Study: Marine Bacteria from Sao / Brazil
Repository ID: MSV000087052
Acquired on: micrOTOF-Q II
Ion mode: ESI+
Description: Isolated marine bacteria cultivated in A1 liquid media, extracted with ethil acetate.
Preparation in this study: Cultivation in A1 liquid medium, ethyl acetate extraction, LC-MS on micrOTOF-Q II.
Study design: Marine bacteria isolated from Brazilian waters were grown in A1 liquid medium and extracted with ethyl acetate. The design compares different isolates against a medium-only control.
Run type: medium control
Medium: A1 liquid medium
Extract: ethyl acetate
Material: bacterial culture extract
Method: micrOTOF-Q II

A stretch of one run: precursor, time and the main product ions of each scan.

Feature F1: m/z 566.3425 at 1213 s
105.066;2%, 260.129;2%, 289.139;2%, 299.146;5%, 301.154;2%, 324.151;2%, 327.188;4%, 329.194;2%, 335.214;4%, 345.144;2%, 355.218;2%, 357.258;4%, 361.172;2%, 375.185;10%, 376.190;3%, 377.182;3%, 381.115;3%, 388.140;2%, 393.204;2%, 437.186;18%, 438.190;4%, 439.201;3%, 508.206;5%, 512.222;2%, 549.236;2%, 563.366;2%, 564.288;8%, 566.336;100%

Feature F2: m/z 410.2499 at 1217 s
270.241;11%, 321.251;4%, 339.270;11%, 357.278;100%, 358.280;18%, 410.253;5%

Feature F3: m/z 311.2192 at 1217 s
91.051;10%, 95.079;23%, 105.065;12%, 107.083;7%, 109.093;9%, 113.060;5%, 117.063;4%, 119.084;9%, 123.081;5%, 137.092;5%, 140.048;7%, 155.108;8%, 275.200;31%, 276.200;5%, 293.209;100%, 294.211;15%, 295.225;7%

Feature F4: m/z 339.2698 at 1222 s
91.052;6%, 93.067;7%, 104.054;6%, 105.063;9%, 122.093;6%, 135.091;7%, 143.090;6%, 253.920;8%, 268.934;8%, 277.720;7%, 279.055;6%, 281.195;11%, 283.141;7%, 295.219;7%, 296.110;6%, 296.287;8%, 298.074;7%, 301.233;7%, 303.152;7%, 305.220;11%, 310.175;7%, 320.270;8%, 321.159;40%, 321.253;67%, 322.259;31%, 323.256;7%, 331.244;8%, 339.266;100%

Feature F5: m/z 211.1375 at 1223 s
89.034;41%, 91.053;41%, 95.964;18%, 98.050;20%, 105.071;31%, 107.041;26%, 114.090;30%, 115.052;100%, 115.979;5%, 117.083;29%, 133.098;10%, 140.052;32%

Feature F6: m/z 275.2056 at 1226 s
80.046;15%, 91.048;36%, 93.058;32%, 97.061;33%, 105.000;13%, 105.067;100%, 107.083;82%, 107.981;13%, 109.048;52%, 118.070;35%, 119.079;36%, 121.083;39%, 128.062;52%, 133.094;19%, 134.056;39%, 194.058;19%, 256.077;17%, 259.132;34%, 264.095;31%, 275.205;30%

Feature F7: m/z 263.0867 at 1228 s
99.078;6%, 103.050;7%, 106.063;13%, 107.041;7%, 107.107;8%, 108.037;4%, 109.083;5%, 113.039;17%, 114.039;6%, 115.045;12%, 116.046;8%, 117.058;7%, 126.054;5%, 137.087;7%, 140.047;100%, 141.055;13%, 148.063;8%, 166.066;8%, 167.060;24%, 168.060;4%, 186.083;5%, 233.245;6%, 261.143;9%

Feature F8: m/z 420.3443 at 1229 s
103.078;6%, 106.067;6%, 107.081;10%, 108.042;7%, 110.056;12%, 127.073;59%, 133.068;8%, 139.070;100%, 143.084;6%, 151.113;6%, 288.126;7%, 296.179;7%, 302.123;12%, 303.105;11%, 325.195;6%, 361.232;7%, 367.209;7%, 371.215;11%, 372.177;8%, 385.231;10%, 386.271;12%, 390.223;9%, 402.245;12%, 403.243;14%, 404.255;12%, 406.191;8%, 418.330;9%, 420.348;60%

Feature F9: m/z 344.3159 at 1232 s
97.057;4%, 106.083;24%, 107.100;6%, 109.095;4%, 111.033;4%, 117.149;4%, 118.085;4%, 123.063;4%, 156.128;5%, 252.154;4%, 268.151;4%, 273.095;4%, 278.150;5%, 280.233;4%, 283.261;83%, 284.254;12%, 291.196;5%, 297.130;6%, 307.229;5%, 311.210;4%, 315.188;6%, 326.261;5%, 327.198;7%, 331.212;6%, 337.196;5%, 342.147;5%, 342.319;31%, 344.316;100%

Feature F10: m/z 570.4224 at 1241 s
275.184;10%, 279.154;10%, 313.088;16%, 314.126;39%, 315.192;10%, 319.189;8%, 339.262;13%, 340.243;10%, 341.270;8%, 342.120;100%, 347.253;12%, 363.244;9%, 368.204;12%, 369.230;9%, 371.179;9%, 388.205;16%, 399.250;10%, 415.256;8%, 416.312;21%, 424.249;9%, 428.347;9%, 435.239;9%, 439.310;15%, 443.315;8%, 528.294;10%, 551.232;11%, 553.425;8%, 568.281;35%

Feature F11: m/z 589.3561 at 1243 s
117.085;3%, 271.132;3%, 294.197;3%, 296.074;4%, 309.295;3%, 344.306;4%, 355.205;8%, 356.219;6%, 359.244;3%, 371.240;12%, 372.254;5%, 387.210;3%, 388.180;3%, 469.256;4%, 471.258;3%, 488.250;3%, 496.268;13%, 497.278;5%, 512.292;8%, 526.324;4%, 528.330;4%, 540.315;3%, 541.284;9%, 542.317;4%, 572.246;3%, 587.289;6%, 587.438;4%, 589.350;100%

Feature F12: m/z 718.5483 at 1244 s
293.213;5%, 333.197;4%, 371.200;7%, 408.302;5%, 575.503;4%, 577.516;100%, 578.517;48%, 579.516;10%, 716.436;5%

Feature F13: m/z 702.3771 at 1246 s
311.216;4%, 315.188;2%, 319.174;3%, 337.265;3%, 339.266;2%, 357.255;3%, 358.277;2%, 359.178;3%, 360.238;3%, 361.214;2%, 364.291;3%, 377.254;4%, 385.091;3%, 393.263;7%, 394.253;3%, 395.242;3%, 407.216;2%, 417.340;2%, 443.298;4%, 509.452;3%, 510.453;6%, 511.445;6%, 539.318;39%, 540.326;12%, 541.309;3%, 685.348;3%, 700.387;4%, 702.373;100%

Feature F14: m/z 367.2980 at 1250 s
91.048;6%, 95.079;6%, 96.086;7%, 105.069;23%, 107.084;20%, 109.098;8%, 115.047;7%, 119.083;9%, 121.130;6%, 131.088;10%, 133.099;7%, 258.124;6%, 275.202;6%, 282.233;6%, 295.245;100%, 296.256;19%, 307.253;17%, 313.246;15%, 333.186;7%, 336.273;5%, 345.220;7%, 348.168;6%, 349.266;11%, 350.192;16%, 350.349;5%, 354.315;5%, 365.226;12%, 367.301;94%

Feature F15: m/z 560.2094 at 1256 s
106.064;26%, 117.060;33%, 118.063;30%, 120.051;24%, 132.079;100%, 174.122;24%, 269.135;20%, 270.029;27%, 270.141;21%, 275.202;71%, 283.070;20%, 285.128;28%, 286.146;36%, 290.076;30%, 293.208;94%, 294.228;20%, 305.114;30%, 315.167;44%, 331.173;24%, 345.233;55%, 375.158;32%, 377.205;19%, 387.085;59%, 478.218;29%, 545.314;22%, 557.319;45%, 558.144;20%, 558.341;92%

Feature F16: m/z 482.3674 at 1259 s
97.008;10%, 105.066;15%, 110.059;99%, 115.076;12%, 117.088;28%, 157.126;17%, 289.218;10%, 320.161;9%, 325.227;10%, 329.177;11%, 351.165;10%, 369.190;12%, 406.220;11%, 409.308;82%, 410.314;13%, 411.299;11%, 427.318;40%, 435.147;10%, 435.260;28%, 437.231;10%, 450.317;12%, 451.246;10%, 464.249;13%, 465.351;56%, 466.296;16%, 467.269;29%, 479.317;26%, 480.326;100%

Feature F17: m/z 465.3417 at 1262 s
109.095;30%, 111.112;20%, 174.131;18%, 271.211;19%, 273.181;26%, 278.097;20%, 293.198;36%, 294.105;18%, 295.197;19%, 301.176;26%, 308.161;20%, 335.257;20%, 371.248;22%, 378.191;24%, 383.282;28%, 392.202;20%, 395.301;35%, 397.300;37%, 410.170;22%, 413.331;35%, 415.296;100%, 429.316;20%, 431.309;31%, 432.312;20%, 433.339;23%, 446.263;20%, 449.178;27%, 463.254;80%

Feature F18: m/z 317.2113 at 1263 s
95.090;24%, 97.057;10%, 106.063;23%, 107.071;12%, 120.064;11%, 131.054;12%, 131.095;11%, 133.134;12%, 139.165;14%, 142.058;14%, 145.087;15%, 210.797;12%, 258.112;15%, 261.171;12%, 264.136;13%, 272.128;15%, 275.244;16%, 278.169;12%, 279.216;13%, 282.317;15%, 284.090;14%, 285.176;17%, 286.148;11%, 292.198;10%, 297.214;14%, 301.219;15%, 315.185;22%, 317.207;100%

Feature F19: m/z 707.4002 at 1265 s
284.335;1%, 290.250;1%, 315.215;1%, 331.216;2%, 333.206;2%, 335.208;2%, 349.184;3%, 351.194;1%, 353.175;2%, 371.222;1%, 376.241;2%, 378.255;1%, 381.240;2%, 393.251;2%, 394.285;4%, 397.222;2%, 437.300;1%, 457.289;4%, 475.324;2%, 543.320;3%, 603.356;3%, 604.349;2%, 647.381;3%, 648.361;1%, 671.382;1%, 704.436;3%, 705.443;16%, 707.396;100%

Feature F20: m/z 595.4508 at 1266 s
101.013;5%, 109.097;2%, 267.191;2%, 275.107;2%, 275.201;2%, 305.156;2%, 317.191;3%, 319.177;2%, 326.194;2%, 334.119;2%, 339.225;2%, 347.211;2%, 349.254;2%, 358.145;2%, 363.241;3%, 364.243;2%, 381.325;2%, 389.258;3%, 391.229;2%, 402.206;2%, 444.165;2%, 459.340;3%, 513.375;10%, 514.375;3%, 575.418;2%, 592.391;3%, 593.289;4%, 595.446;100%

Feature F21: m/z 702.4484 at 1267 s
105.067;5%, 109.101;7%, 271.240;5%, 289.251;100%, 290.257;19%, 333.199;5%, 375.291;10%, 399.288;4%, 417.298;6%, 435.308;97%, 436.307;27%, 437.308;6%, 539.355;17%, 540.356;4%, 700.403;5%

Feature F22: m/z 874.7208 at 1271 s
350.284;28%, 365.317;41%, 366.323;56%, 367.294;76%, 368.296;98%, 369.309;27%, 383.443;12%, 384.328;20%, 385.306;69%, 386.312;57%, 387.317;25%, 387.442;14%, 422.319;12%, 423.331;14%, 438.356;100%, 439.361;100%, 440.371;45%, 441.214;13%, 443.304;47%, 454.381;16%, 455.382;55%, 456.391;18%, 457.320;33%, 459.302;11%, 840.673;24%, 858.700;52%, 859.694;45%, 860.690;28%

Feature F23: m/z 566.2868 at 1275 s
272.130;6%, 345.139;17%, 346.148;4%, 347.152;10%, 362.158;12%, 363.151;36%, 364.154;9%, 377.165;47%, 378.172;100%, 379.179;23%, 380.174;9%, 508.209;9%, 509.196;5%, 566.283;10%

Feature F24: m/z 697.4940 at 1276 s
95.080;8%, 109.101;9%, 267.264;5%, 295.694;6%, 299.259;5%, 317.208;4%, 333.203;5%, 335.216;37%, 336.214;6%, 337.262;10%, 338.282;4%, 355.285;10%, 357.206;8%, 362.143;5%, 381.225;4%, 385.184;5%, 386.289;10%, 387.249;5%, 509.455;100%, 510.456;28%, 511.452;8%, 523.464;5%, 695.411;5%, 695.529;4%

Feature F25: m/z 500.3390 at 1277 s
108.043;42%, 109.043;4%, 126.054;26%, 127.057;2%, 304.191;2%, 355.133;2%, 363.190;2%, 446.195;2%, 464.315;7%, 482.327;14%, 483.332;7%, 484.303;3%, 497.327;2%, 498.300;2%, 500.336;100%

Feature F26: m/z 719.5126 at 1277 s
295.226;5%, 335.215;9%, 371.246;11%, 372.249;4%, 406.278;10%, 544.366;11%, 545.373;8%, 576.507;5%, 577.517;100%, 578.520;41%, 579.528;10%, 717.451;5%

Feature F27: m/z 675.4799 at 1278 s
109.107;14%, 133.084;14%, 265.161;28%, 267.256;34%, 274.178;21%, 313.270;15%, 317.196;28%, 333.202;17%, 335.218;100%, 337.264;18%, 347.251;19%, 355.322;19%, 357.200;67%, 359.227;19%, 361.224;46%, 362.233;19%, 363.237;28%, 366.296;18%, 367.230;15%, 375.227;16%, 397.233;17%, 453.213;16%, 516.322;15%, 621.408;17%, 640.406;17%, 657.971;16%, 672.469;25%, 673.448;29%

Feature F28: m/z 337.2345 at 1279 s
335.218;100%, 337.230;60%

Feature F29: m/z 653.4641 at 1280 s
267.269;22%, 284.118;6%, 311.289;13%, 317.208;8%, 319.232;7%, 327.196;7%, 335.216;100%, 336.225;28%, 337.233;64%, 338.237;19%, 339.250;61%, 340.254;18%, 345.204;6%, 353.219;10%, 355.270;10%, 357.200;10%, 359.203;8%, 361.229;11%, 373.268;15%, 374.287;7%, 397.245;8%, 399.331;13%, 478.276;18%, 479.282;11%, 565.362;6%, 597.341;7%, 627.925;6%, 651.395;29%

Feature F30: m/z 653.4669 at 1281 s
95.082;23%, 133.083;26%, 265.163;25%, 267.267;43%, 268.281;15%, 309.194;15%, 311.292;15%, 330.107;17%, 335.224;100%, 336.235;55%, 337.236;81%, 338.217;21%, 339.241;56%, 341.208;17%, 353.225;21%, 355.270;16%, 356.279;20%, 357.205;20%, 359.229;24%, 360.229;17%, 361.188;27%, 373.280;15%, 478.285;53%, 483.270;15%, 598.219;18%, 635.930;17%, 650.403;24%, 651.380;72%

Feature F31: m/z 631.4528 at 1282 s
98.055;12%, 109.112;14%, 267.264;47%, 304.142;13%, 309.199;20%, 312.292;12%, 315.194;10%, 317.210;34%, 318.229;18%, 319.180;12%, 321.225;10%, 330.109;10%, 333.202;20%, 335.220;100%, 336.232;12%, 337.236;56%, 339.236;61%, 340.239;13%, 353.222;13%, 355.220;18%, 355.318;17%, 361.218;10%, 371.219;12%, 397.235;16%, 441.289;14%, 614.290;10%, 628.359;19%, 629.365;22%

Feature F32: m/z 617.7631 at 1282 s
150.128;14%, 265.163;8%, 267.266;7%, 293.218;8%, 308.127;16%, 315.180;15%, 330.114;20%, 343.212;8%, 345.217;14%, 353.230;7%, 366.310;25%, 368.333;15%, 371.238;9%, 379.322;8%, 380.326;30%, 381.334;100%, 382.337;12%, 383.347;22%, 386.217;8%, 397.249;9%, 413.315;14%, 445.298;61%, 446.305;26%, 447.315;11%, 569.350;7%, 600.400;7%, 602.352;10%, 615.376;30%

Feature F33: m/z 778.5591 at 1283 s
95.086;29%, 293.006;30%, 330.119;51%, 333.199;42%, 338.132;33%, 351.199;47%, 355.212;37%, 366.076;33%, 389.154;43%, 398.248;51%, 403.231;37%, 413.254;35%, 439.215;38%, 442.288;34%, 457.235;34%, 465.095;42%, 466.241;46%, 467.319;32%, 472.265;37%, 473.256;81%, 475.235;34%, 478.289;29%, 484.238;41%, 509.448;32%, 697.330;33%, 745.423;40%, 761.531;65%, 762.495;100%

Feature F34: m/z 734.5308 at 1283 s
133.079;5%, 291.219;4%, 308.134;5%, 319.171;5%, 330.116;6%, 333.202;5%, 335.227;6%, 337.229;8%, 339.244;5%, 359.195;5%, 387.232;5%, 393.193;4%, 407.246;7%, 422.238;6%, 425.195;5%, 426.200;5%, 427.225;6%, 441.209;7%, 444.289;4%, 529.317;6%, 536.338;5%, 560.364;6%, 717.487;22%, 718.488;9%, 719.520;6%, 731.460;13%, 732.485;21%, 734.526;100%

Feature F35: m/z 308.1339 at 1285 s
91.049;25%, 95.078;25%, 104.046;25%, 105.065;100%, 115.075;27%, 116.053;28%, 119.083;31%, 120.086;29%, 131.070;26%, 131.157;32%, 133.076;24%, 143.067;25%, 156.149;71%, 262.129;65%, 267.142;27%, 268.130;25%, 271.220;87%, 272.226;39%, 273.217;39%, 277.209;38%, 278.196;29%, 289.202;55%, 290.248;27%, 291.197;47%, 293.196;67%, 301.209;34%, 306.162;27%, 308.132;46%

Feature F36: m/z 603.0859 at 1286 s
95.079;42%, 101.055;67%, 107.077;37%, 123.116;34%, 133.082;54%, 265.162;36%, 267.274;59%, 277.204;34%, 281.124;34%, 292.224;42%, 295.255;33%, 308.155;39%, 311.295;31%, 330.109;100%, 333.208;40%, 334.208;37%, 335.212;71%, 341.223;33%, 353.220;58%, 355.193;55%, 357.196;39%, 371.244;39%, 384.212;55%, 398.328;31%, 399.344;31%, 548.294;31%, 569.373;39%, 601.359;97%

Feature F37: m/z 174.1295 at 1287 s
92.902;20%, 103.052;100%, 113.021;31%, 115.061;39%, 117.051;36%, 143.069;21%

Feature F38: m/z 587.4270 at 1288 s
95.080;69%, 109.100;54%, 133.081;34%, 265.171;48%, 267.269;100%, 268.269;45%, 275.256;37%, 281.165;30%, 291.159;34%, 304.096;31%, 317.207;61%, 328.077;28%, 330.114;38%, 335.218;62%, 351.184;30%, 353.229;72%, 354.223;30%, 355.206;100%, 370.188;34%, 381.227;47%, 389.268;32%, 428.246;45%, 485.314;38%, 497.158;33%, 500.282;45%, 528.211;30%, 584.297;35%, 585.347;68%

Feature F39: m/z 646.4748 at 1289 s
333.209;5%, 335.216;100%, 336.221;16%, 337.223;4%, 629.443;15%, 630.447;5%, 646.467;23%

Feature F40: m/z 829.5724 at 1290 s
133.092;76%, 265.170;67%, 267.263;84%, 270.069;90%, 288.243;64%, 296.195;87%, 299.253;62%, 311.292;59%, 318.758;62%, 325.221;59%, 339.712;61%, 341.184;59%, 353.240;62%, 355.186;60%, 355.358;83%, 359.224;67%, 361.716;58%, 362.794;63%, 382.329;82%, 437.840;62%, 463.271;62%, 464.099;67%, 507.696;61%, 519.267;100%, 536.269;57%, 672.279;61%, 776.342;58%, 813.078;57%

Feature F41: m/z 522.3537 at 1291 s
97.021;17%, 106.058;18%, 118.059;25%, 120.072;21%, 132.080;61%, 145.079;28%, 174.128;100%, 288.089;43%, 303.160;21%, 315.197;23%, 317.167;31%, 345.189;16%, 348.208;20%, 349.220;35%, 368.255;15%, 376.243;15%, 379.309;17%, 391.152;21%, 415.227;17%, 459.288;17%, 465.263;19%, 466.237;19%, 467.188;31%, 503.300;28%, 504.290;32%, 506.313;21%, 520.178;35%, 520.327;56%

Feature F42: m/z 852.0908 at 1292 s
102.088;12%, 267.263;19%, 311.241;15%, 312.103;20%, 319.233;14%, 326.167;16%, 327.120;15%, 335.220;37%, 339.700;16%, 349.244;16%, 353.306;14%, 385.196;15%, 396.434;14%, 398.325;15%, 399.341;27%, 405.147;14%, 422.246;23%, 428.243;19%, 465.327;17%, 473.283;15%, 481.298;15%, 529.244;14%, 541.307;100%, 542.156;14%, 542.316;26%, 543.267;36%, 754.374;14%, 825.855;13%

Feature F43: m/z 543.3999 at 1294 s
95.080;38%, 115.067;37%, 123.116;27%, 133.088;56%, 137.131;29%, 267.261;100%, 270.232;29%, 289.134;29%, 315.160;27%, 316.194;31%, 317.208;30%, 319.221;28%, 335.203;31%, 353.214;38%, 355.265;55%, 369.207;31%, 372.227;27%, 393.238;24%, 397.235;43%, 427.282;29%, 443.284;40%, 453.234;29%, 458.280;28%, 459.274;48%, 486.149;24%, 528.337;48%, 540.339;25%, 541.329;74%

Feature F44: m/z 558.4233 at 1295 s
123.114;5%, 132.081;8%, 267.102;6%, 281.140;5%, 303.180;6%, 303.223;5%, 309.191;8%, 317.209;13%, 321.179;5%, 331.217;5%, 335.225;9%, 353.218;8%, 365.234;9%, 371.232;9%, 398.341;9%, 415.261;24%, 417.235;6%, 483.330;7%, 497.359;5%, 503.321;5%, 520.362;7%, 523.268;5%, 530.190;5%, 538.340;5%, 541.391;100%, 542.398;31%, 544.370;9%, 556.337;9%

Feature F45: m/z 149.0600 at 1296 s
84.077;33%, 105.966;13%, 106.036;100%, 108.104;36%

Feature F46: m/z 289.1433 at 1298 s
91.050;15%, 93.065;6%, 103.057;11%, 105.064;13%, 106.066;13%, 107.104;8%, 115.052;7%, 117.066;11%, 118.063;37%, 119.076;9%, 130.054;8%, 131.073;6%, 132.076;12%, 142.069;5%, 145.088;7%, 152.160;5%, 158.102;10%, 174.151;6%, 246.105;5%, 257.125;6%, 259.135;6%, 270.267;6%, 272.142;6%, 273.150;15%, 274.155;6%, 277.156;5%, 287.164;5%, 289.145;100%

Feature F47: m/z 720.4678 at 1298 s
279.130;4%, 291.213;6%, 453.253;5%, 483.352;10%, 577.515;100%, 578.522;43%, 579.518;13%, 703.435;13%, 718.512;10%, 720.457;12%

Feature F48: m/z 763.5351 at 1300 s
95.081;20%, 109.099;17%, 123.122;17%, 133.083;57%, 267.272;47%, 296.289;21%, 311.291;23%, 337.299;16%, 340.748;15%, 353.216;36%, 355.324;39%, 362.770;18%, 399.336;32%, 421.333;35%, 453.264;15%, 471.276;20%, 564.359;18%, 612.860;16%, 613.384;19%, 737.013;37%, 737.498;30%, 738.003;19%, 746.020;17%, 746.508;42%, 747.005;19%, 755.518;22%, 761.398;17%, 763.532;100%

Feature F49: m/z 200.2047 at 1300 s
102.091;100%, 103.055;6%, 104.049;15%, 109.093;20%, 116.111;21%, 200.202;18%

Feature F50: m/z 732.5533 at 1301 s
117.087;6%, 291.211;12%, 307.205;3%, 317.207;6%, 318.271;6%, 335.226;3%, 349.257;9%, 363.331;8%, 373.180;3%, 403.216;3%, 407.293;7%, 421.337;60%, 422.341;24%, 423.330;4%, 425.228;3%, 441.184;2%, 465.337;4%, 558.401;3%, 715.518;21%, 716.531;9%, 730.441;4%, 732.545;100%

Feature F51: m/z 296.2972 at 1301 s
95.083;18%, 97.063;9%, 103.036;6%, 105.062;9%, 107.082;7%, 109.095;7%, 110.031;4%, 111.084;4%, 117.060;8%, 123.115;14%, 126.037;7%, 129.064;7%, 149.129;5%, 152.051;4%, 249.110;5%, 253.120;4%, 259.192;9%, 266.190;6%, 277.213;100%, 278.216;15%, 279.212;6%, 290.128;4%, 294.213;20%, 296.295;61%
